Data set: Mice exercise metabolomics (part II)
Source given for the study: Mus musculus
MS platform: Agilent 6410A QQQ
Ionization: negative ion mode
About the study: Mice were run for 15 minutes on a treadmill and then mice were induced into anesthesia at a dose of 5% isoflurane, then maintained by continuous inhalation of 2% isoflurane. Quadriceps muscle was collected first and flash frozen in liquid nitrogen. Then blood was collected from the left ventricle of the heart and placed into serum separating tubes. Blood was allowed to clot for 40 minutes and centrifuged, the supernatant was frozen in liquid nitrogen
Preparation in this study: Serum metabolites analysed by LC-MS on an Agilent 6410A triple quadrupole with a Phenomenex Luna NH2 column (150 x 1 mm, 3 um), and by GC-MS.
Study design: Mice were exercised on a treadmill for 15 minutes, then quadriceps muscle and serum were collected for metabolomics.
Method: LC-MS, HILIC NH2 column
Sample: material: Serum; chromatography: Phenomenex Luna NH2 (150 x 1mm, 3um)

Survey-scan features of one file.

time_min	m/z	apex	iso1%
30.66	261.063	2.4e3	-
30.66	194.914	1.4e3	-
30.71	233.004	1.6e3	-
30.71	248.045	1.3e3	-
30.74	248.976	5.6e3	-
30.76	283.267	2.9e3	-
30.76	208.074	1.7e3	-
30.78	255.235	5.7e3	-
30.78	249.037	4.1e3	-
30.78	195.813	1.6e3	-
30.78	59.017	1.5e3	-
30.79	143.110	1.3e3	-
30.81	261.059	2.3e3	-
30.81	227.204	1.5e3	-
30.84	119.034	3.3e3	-
30.89	283.275	2.3e3	-
30.89	157.133	2.0e3	-
30.89	134.904	1.7e3	-
30.91	172.967	5.7e3	-
30.91	286.921	5.5e3	-
30.91	248.982	5.5e3	-
30.93	255.243	5.2e3	-
30.93	258.932	1.6e3	-
30.93	274.061	1.5e3	-
30.99	255.236	5.4e3	17
30.99	234.925	1.5e3	-
31.01	193.055	1.5e3	-
31.01	171.142	1.5e3	-
31.06	339.036	1.3e3	-
31.08	233.928	1.5e3	-
31.14	234.924	1.6e3	-
31.16	286.914	5.9e3	-
31.16	210.935	4.3e3	-
31.16	258.924	1.6e3	25
31.18	325.024	1.9e3	-
31.19	172.961	5.9e3	-
31.19	194.910	1.7e3	-
31.21	197.811	1.7e3	-
31.21	312.910	1.3e3	-
31.29	209.938	1.5e3	-
